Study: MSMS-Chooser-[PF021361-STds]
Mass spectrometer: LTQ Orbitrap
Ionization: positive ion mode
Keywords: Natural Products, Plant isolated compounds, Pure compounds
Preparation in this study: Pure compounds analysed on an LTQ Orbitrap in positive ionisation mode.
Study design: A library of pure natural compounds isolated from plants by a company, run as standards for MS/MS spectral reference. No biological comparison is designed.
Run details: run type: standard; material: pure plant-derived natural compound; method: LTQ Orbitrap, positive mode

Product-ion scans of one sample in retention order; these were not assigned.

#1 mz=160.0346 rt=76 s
* 63.999  41
* 65.994  39
* 79.022  750
* 80.021  228
* 80.025  635
* 81.017  1000
* 82.021  677
* 116.005  80
* 117.003  21
* 118.001  51

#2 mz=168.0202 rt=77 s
* 61.011  176
* 62.019  89
* 62.991  499
* 64.986  43
* 72.937  29
* 78.014  1000
* 79.022  393
* 80.010  66
* 81.017  23
* 89.940  22
* 90.055  48
* 90.948  31
* 108.016  206
* 114.986  54
* 123.991  144
* 124.989  27
* 129.013  23
* 134.920  48
* 134.956  232
* 138.018  182
* 144.988  247
* 145.985  65
* 150.951  375
* 151.952  22
* 152.930  29
* 152.967  267
* 153.993  22

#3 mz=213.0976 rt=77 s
* 61.011  70
* 61.975  39
* 65.006  249
* 71.086  583
* 79.021  118
* 92.006  68
* 94.000  44
* 135.084  1000
* 148.971  96
* 166.983  63

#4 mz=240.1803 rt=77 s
* 59.050  78
* 84.960  895
* 102.970  127
* 103.075  90
* 120.981  38
* 162.973  245
* 180.984  1000
* 198.994  214

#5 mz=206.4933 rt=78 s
* 61.011  138
* 62.019  74
* 62.991  267
* 73.065  113
* 78.014  1000
* 79.022  845
* 105.034  71
* 123.991  80
* 128.107  365
* 134.956  106
* 144.988  599
* 150.951  181
* 155.991  56
* 168.962  139
* 178.945  290
* 196.957  529

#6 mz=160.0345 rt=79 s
* 63.998  34
* 65.994  38
* 79.022  781
* 80.021  214
* 80.025  638
* 81.017  1000
* 82.021  654
* 116.005  95
* 118.002  48
* 125.010  24

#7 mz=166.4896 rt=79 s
* 61.011  176
* 62.019  332
* 62.991  486
* 78.014  1000
* 79.022  844
* 81.017  132
* 84.960  189
* 114.986  134
* 115.984  98
* 116.005  81
* 122.993  50
* 123.991  318
* 124.990  379
* 132.961  66
* 134.919  80
* 134.956  114
* 143.989  132
* 144.988  188
* 145.986  210
* 146.982  46
* 148.956  119
* 150.951  277
* 150.971  69
* 152.930  49
* 152.967  128
* 153.959  153
* 154.993  100
* 157.011  65

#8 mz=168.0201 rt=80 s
* 61.011  189
* 62.019  82
* 62.991  554
* 64.986  30
* 72.938  36
* 78.014  1000
* 79.022  362
* 80.010  77
* 81.017  25
* 90.055  35
* 90.948  37
* 108.016  241
* 114.986  47
* 123.991  166
* 124.989  37
* 131.007  26
* 134.920  52
* 134.956  246
* 136.952  26
* 138.018  212
* 144.988  220
* 145.985  70
* 150.951  370
* 151.953  25
* 152.931  34
* 152.947  32
* 152.967  238
* 154.963  24

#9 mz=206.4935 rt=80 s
* 61.011  149
* 62.019  70
* 62.990  310
* 73.065  118
* 78.014  936
* 79.022  1000
* 92.012  77
* 123.991  138
* 128.107  350
* 134.956  150
* 144.988  693
* 150.951  101
* 152.966  124
* 153.993  103
* 168.961  88
* 178.946  347
* 196.956  608

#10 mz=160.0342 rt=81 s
* 63.998  21
* 65.994  31
* 79.022  741
* 80.021  214
* 80.025  644
* 81.017  1000
* 82.021  656
* 116.005  146
* 117.003  22
* 118.001  49
* 125.011  27

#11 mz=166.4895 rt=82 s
* 61.011  164
* 62.019  393
* 62.991  466
* 64.015  79
* 78.014  1000
* 79.022  821
* 81.018  126
* 84.960  222
* 114.986  87
* 115.984  149
* 116.005  75
* 123.991  354
* 124.990  445
* 132.960  72
* 134.920  70
* 134.956  89
* 137.977  80
* 143.990  66
* 144.988  174
* 145.986  294
* 148.955  141
* 150.951  254
* 150.971  90
* 152.948  71
* 152.967  82
* 153.959  124
* 154.993  100
* 157.011  91

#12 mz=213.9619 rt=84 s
* 53.897  44
* 57.070  86
* 62.019  67
* 95.049  609
* 105.045  171
* 135.084  62
* 136.021  156
* 141.000  1000
* 151.959  112
* 158.027  742
* 195.947  83

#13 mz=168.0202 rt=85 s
* 61.011  232
* 62.019  91
* 62.991  550
* 64.986  36
* 72.938  34
* 78.014  1000
* 79.022  421
* 80.010  87
* 81.017  29
* 90.055  35
* 90.948  40
* 108.016  271
* 114.986  48
* 123.991  210
* 124.989  40
* 125.989  26
* 134.920  52
* 134.956  234
* 138.018  261
* 144.988  272
* 145.986  92
* 150.951  433
* 151.952  27
* 152.930  52
* 152.946  28
* 152.967  241
* 153.993  36
* 154.963  32

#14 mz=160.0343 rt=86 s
* 63.998  34
* 65.994  42
* 79.022  714
* 80.021  210
* 80.025  655
* 81.017  1000
* 82.021  675
* 107.000  30
* 116.005  199
* 117.003  39
* 118.002  56
* 125.011  39
* 127.007  21

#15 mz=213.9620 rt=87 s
* 53.039  50
* 57.070  80
* 79.022  69
* 83.055  49
* 95.049  586
* 105.045  92
* 110.033  56
* 136.022  120
* 141.000  1000
* 151.959  127
* 158.027  650
* 195.948  59

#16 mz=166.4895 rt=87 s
* 61.011  179
* 62.019  407
* 62.990  406
* 64.015  86
* 78.014  902
* 79.022  1000
* 80.025  80
* 81.017  145
* 84.960  340
* 102.970  76
* 114.986  179
* 115.984  93
* 116.005  122
* 122.994  95
* 123.991  370
* 124.990  598
* 132.960  112
* 134.955  72
* 143.990  133
* 144.988  89
* 145.986  332
* 148.956  177
* 150.951  282
* 150.971  143
* 152.930  81
* 153.959  125
* 154.993  84
* 157.011  153

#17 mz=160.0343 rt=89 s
* 63.998  32
* 65.994  38
* 79.022  728
* 80.021  231
* 80.025  689
* 81.017  1000
* 82.021  662
* 107.000  23
* 116.005  273
* 117.003  47
* 118.001  95
* 125.010  45

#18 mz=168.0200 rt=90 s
* 61.011  225
* 62.019  98
* 62.991  551
* 64.986  34
* 72.937  27
* 78.014  1000
* 79.022  405
* 80.010  60
* 81.017  35
* 90.055  35
* 90.948  46
* 108.016  265
* 114.986  62
* 123.991  161
* 124.990  35
* 131.007  29
* 134.920  61
* 134.956  252
* 138.018  269
* 144.988  234
* 145.986  66
* 150.951  380
* 152.931  49
* 152.966  273
* 153.993  23

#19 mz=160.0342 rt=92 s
* 63.998  33
* 65.994  37
* 79.022  787
* 80.021  211
* 80.025  664
* 81.017  1000
* 82.021  690
* 86.004  25
* 107.000  35
* 116.005  390
* 117.003  65
* 118.001  99
* 125.011  57

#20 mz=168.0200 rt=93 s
* 61.011  197
* 62.019  86
* 62.990  542
* 64.986  36
* 71.930  25
* 72.937  33
* 78.014  1000
* 79.021  412
* 80.009  56
* 90.055  55
* 90.948  44
* 108.016  228
* 114.986  55
* 123.991  167
* 124.990  42
* 125.989  21
* 129.013  35
* 131.007  35
* 134.919  57
* 134.956  248
* 136.952  21
* 138.018  250
* 144.987  260
* 145.985  70
* 150.951  377
* 152.931  56
* 152.966  262
* 153.993  33

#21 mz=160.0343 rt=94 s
* 63.998  35
* 65.994  36
* 79.022  757
* 80.021  227
* 80.025  628
* 81.017  1000
* 82.021  660
* 86.004  31
* 95.009  26
* 106.999  56
* 108.996  23
* 116.005  473
* 117.002  64
* 118.001  95
* 125.010  103
* 127.007  24

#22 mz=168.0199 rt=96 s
* 61.011  195
* 62.019  98
* 62.991  539
* 64.986  38
* 71.930  25
* 72.938  33
* 78.014  1000
* 79.022  406
* 80.010  73
* 81.017  32
* 89.940  22
* 90.055  53
* 90.948  32
* 108.016  248
* 108.958  23
* 114.986  95
* 117.021  23
* 123.991  139
* 124.990  62
* 131.007  30
* 134.920  72
* 134.956  220
* 138.018  279
* 144.988  265
* 145.985  56
* 150.951  371
* 152.930  45
* 152.966  267

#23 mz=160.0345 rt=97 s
* 63.998  45
* 65.994  37
* 79.022  769
* 80.021  212
* 80.025  649
* 81.017  1000
* 82.021  709
* 95.009  26
* 107.000  40
* 113.963  23
* 116.005  527
* 117.003  73
* 118.002  79
* 125.010  79
* 127.007  25

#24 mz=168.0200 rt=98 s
* 61.011  205
* 62.019  91
* 62.991  578
* 64.986  31
* 72.938  40
* 78.014  1000
* 79.022  458
* 80.009  72
* 81.017  22
* 90.055  35
* 90.948  41
* 108.016  292
* 114.986  58
* 123.991  167
* 124.991  53
* 129.012  22
* 131.007  37
* 134.920  93
* 134.956  285
* 136.952  30
* 138.018  236
* 144.988  276
* 145.986  85
* 150.951  384
* 151.952  20
* 152.931  55
* 152.966  262
* 153.993  25

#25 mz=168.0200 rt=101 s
* 61.011  193
* 62.019  94
* 62.990  553
* 64.986  36
* 72.938  49
* 78.014  1000
* 79.021  458
* 80.009  66
* 81.017  33
* 90.055  57
* 108.016  312
* 114.986  68
* 116.909  27
* 123.991  205
* 124.990  65
* 129.012  30
* 131.007  34
* 133.996  32
* 134.920  86
* 134.956  203
* 136.952  26
* 138.018  284
* 144.988  225
* 145.985  64
* 150.951  409
* 152.930  71
* 152.966  235
* 153.993  48

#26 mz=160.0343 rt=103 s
* 63.998  41
* 65.994  38
* 79.022  831
* 80.021  204
* 80.025  749
* 81.017  1000
* 82.021  695
* 86.004  53
* 95.009  43
* 107.000  101
* 108.996  26
* 116.005  859
* 117.003  162
* 118.001  174
* 125.010  235
* 126.008  42

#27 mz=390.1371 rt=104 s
* 58.993  24
* 79.022  38
* 207.080  135
* 223.075  52
* 227.164  32
* 235.075  1000
* 249.089  46
* 262.086  80
* 267.101  245
* 273.732  32
* 280.097  117
* 312.123  490

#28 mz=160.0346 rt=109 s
* 63.998  31
* 65.994  33
* 76.999  27
* 79.022  597
* 80.021  172
* 80.025  553
* 81.017  797
* 82.021  550
* 86.004  77
* 95.009  45
* 97.995  24
* 107.000  134
* 108.996  28
* 116.005  1000
* 117.003  158
* 118.002  135
* 125.010  180
* 127.007  24
* 131.974  26

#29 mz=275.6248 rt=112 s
* 90.948  119
* 105.917  104
* 151.959  165
* 153.955  138
* 179.085  128
* 195.080  186
* 195.948  218
* 197.945  157
* 206.096  248
* 207.081  392
* 213.959  172
* 215.955  215
* 217.065  237
* 223.075  534
* 224.080  158
* 234.091  1000
* 235.075  851
* 235.096  313
* 236.080  213
* 239.107  142
* 246.091  129
* 248.106  118
* 253.086  121
* 255.101  314
* 266.117  584
* 267.098  415
* 267.123  170
* 268.105  173

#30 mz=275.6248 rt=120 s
* 90.948  111
* 151.959  203
* 179.084  138
* 189.069  173
* 195.080  231
* 195.948  241
* 197.945  189
* 206.096  291
* 207.081  360
* 207.099  100
* 208.084  133
* 213.959  138
* 217.064  199
* 218.071  108
* 223.075  554
* 224.080  129
* 234.091  1000
* 235.075  797
* 235.096  226
* 236.079  270
* 239.107  114
* 246.091  103
* 248.106  124
* 252.076  97
* 255.101  368
* 266.117  492
* 267.099  419
* 267.125  103

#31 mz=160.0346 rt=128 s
* 79.022  201
* 80.021  58
* 80.025  161
* 81.017  257
* 82.021  177
* 86.004  57
* 95.009  49
* 97.994  26
* 107.000  118
* 116.005  1000
* 117.003  114
* 118.001  63
* 125.011  182
* 126.008  34

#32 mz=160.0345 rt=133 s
* 79.022  198
* 80.021  57
* 80.025  146
* 81.017  237
* 82.021  175
* 86.004  58
* 95.009  38
* 107.000  102
* 116.005  1000
* 117.003  143
* 118.001  66
* 125.010  181

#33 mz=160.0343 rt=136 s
* 76.999  23
* 79.022  177
* 80.021  51
* 80.025  159
* 81.017  220
* 82.021  133
* 86.004  49
* 95.009  43
* 107.000  122
* 116.005  1000
* 117.003  144
* 118.001  60
* 125.010  215
* 126.008  30

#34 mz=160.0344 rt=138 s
* 79.022  135
* 80.021  38
* 80.025  110
* 81.017  174
* 82.021  110
* 86.004  54
* 95.009  36
* 107.000  101
* 116.005  1000
* 117.003  115
* 118.001  53
* 125.010  195
* 126.008  25

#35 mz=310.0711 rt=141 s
* 73.057  30
* 96.924  26
* 117.905  28
* 207.080  79
* 235.076  162
* 235.828  32
* 267.100  87
* 267.910  31
* 277.200  30
* 295.047  96
* 310.070  1000

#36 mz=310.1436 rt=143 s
* 52.990  157
* 152.200  190
* 226.837  230
* 235.075  484
* 267.101  332
* 295.047  733
* 310.142  1000

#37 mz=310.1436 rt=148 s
* 85.098  144
* 110.146  184
* 147.823  153
* 207.080  250
* 221.768  152
* 235.075  432
* 267.101  591
* 295.046  543
* 310.141  1000

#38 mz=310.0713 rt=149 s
* 143.048  41
* 207.080  160
* 235.075  473
* 239.108  61
* 267.101  339
* 295.045  119
* 307.737  50
* 310.070  1000

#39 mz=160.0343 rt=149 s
* 79.022  96
* 80.021  24
* 80.025  87
* 81.017  137
* 82.021  86
* 86.004  53
* 95.009  37
* 97.994  20
* 107.000  108
* 116.005  1000
* 117.003  146
* 118.001  35
* 125.010  172
* 126.008  24

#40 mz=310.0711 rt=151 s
* 101.907  39
* 124.959  43
* 207.080  106
* 235.075  397
* 267.101  285
* 275.715  43
* 295.048  79
* 310.070  1000

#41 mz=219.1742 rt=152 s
* 61.011  203
* 62.035  35
* 79.022  77
* 90.948  58
* 92.011  48
* 124.143  39
* 133.960  40
* 134.956  470
* 150.951  732
* 152.966  517
* 159.006  1000
* 168.961  364
* 178.946  365
* 192.962  127
* 195.959  45
* 196.956  714
* 200.999  86
* 203.142  50
* 219.174  190

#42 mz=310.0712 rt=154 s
* 235.074  63
* 267.099  60
* 285.343  54
* 295.047  101
* 310.071  1000

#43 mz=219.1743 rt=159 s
* 50.062  36
* 55.082  38
* 61.011  161
* 63.998  44
* 79.022  52
* 133.959  93
* 134.956  464
* 150.951  562
* 152.966  506
* 157.010  50
* 159.006  1000
* 168.961  272
* 178.946  381
* 192.961  102
* 196.956  603
* 200.999  100
* 219.174  264

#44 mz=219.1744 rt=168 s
* 58.951  40
* 61.011  192
* 72.937  68
* 79.022  124
* 86.094  43
* 133.959  57
* 134.956  557
* 150.951  849
* 152.967  516
* 159.006  1000
* 168.961  400
* 178.946  354
* 192.962  94
* 196.956  733
* 200.998  73
* 219.174  279

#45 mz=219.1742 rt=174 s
* 61.011  212
* 79.022  98
* 109.979  41
* 133.959  49
* 134.956  443
* 150.951  686
* 152.967  435
* 159.006  1000
* 168.961  281
* 178.054  37
* 178.946  332
* 180.984  38
* 192.962  78
* 195.959  62
* 196.956  457
* 200.998  86
* 203.985  42
* 204.005  42
* 219.174  213

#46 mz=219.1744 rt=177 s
* 61.011  282
* 72.937  88
* 79.022  104
* 109.894  48
* 133.959  53
* 134.956  697
* 150.951  1000
* 152.966  592
* 157.011  69
* 159.006  996
* 168.961  501
* 178.945  485
* 192.962  131
* 196.956  833
* 200.999  122
* 219.174  278

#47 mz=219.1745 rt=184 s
* 61.011  241
* 79.021  78
* 90.948  40
* 133.959  96
* 134.956  426
* 150.951  612
* 152.966  548
* 157.012  45
* 159.006  1000
* 168.961  359
* 178.946  352
* 185.029  45
* 192.961  59
* 196.956  536
* 201.000  89
* 219.173  289

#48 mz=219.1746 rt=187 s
* 50.975  33
* 61.011  134
* 79.022  46
* 133.959  97
* 134.956  401
* 143.065  39
* 143.078  46
* 150.951  590
* 151.970  39
* 152.967  431
* 159.006  1000
* 168.961  271
* 178.946  264
* 192.961  93
* 195.959  51
* 196.956  711
* 201.000  46
* 219.174  203

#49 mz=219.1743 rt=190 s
* 61.011  211
* 71.882  35
* 79.022  70
* 133.101  45
* 133.959  56
* 134.956  560
* 150.951  729
* 152.966  561
* 159.006  1000
* 168.962  390
* 178.945  286
* 192.961  96
* 195.961  44
* 196.956  515
* 200.999  108
* 203.143  65
* 219.174  251

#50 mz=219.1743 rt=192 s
* 61.011  230
* 62.082  39
* 71.975  40
* 72.938  54
* 79.022  77
* 83.057  37
* 101.957  37
* 133.959  79
* 134.956  537
* 150.951  664
* 152.966  456
* 157.011  54
* 159.006  1000
* 168.961  426
* 178.946  400
* 192.962  112
* 196.956  617
* 200.999  78
* 219.174  218

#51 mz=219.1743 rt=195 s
* 61.011  237
* 79.022  71
* 80.904  40
* 90.948  59
* 97.100  45
* 133.958  56
* 134.956  504
* 150.951  647
* 152.967  556
* 159.006  1000
* 168.961  343
* 178.946  270
* 192.962  99
* 196.956  733
* 200.999  96
* 210.071  45
* 219.174  201
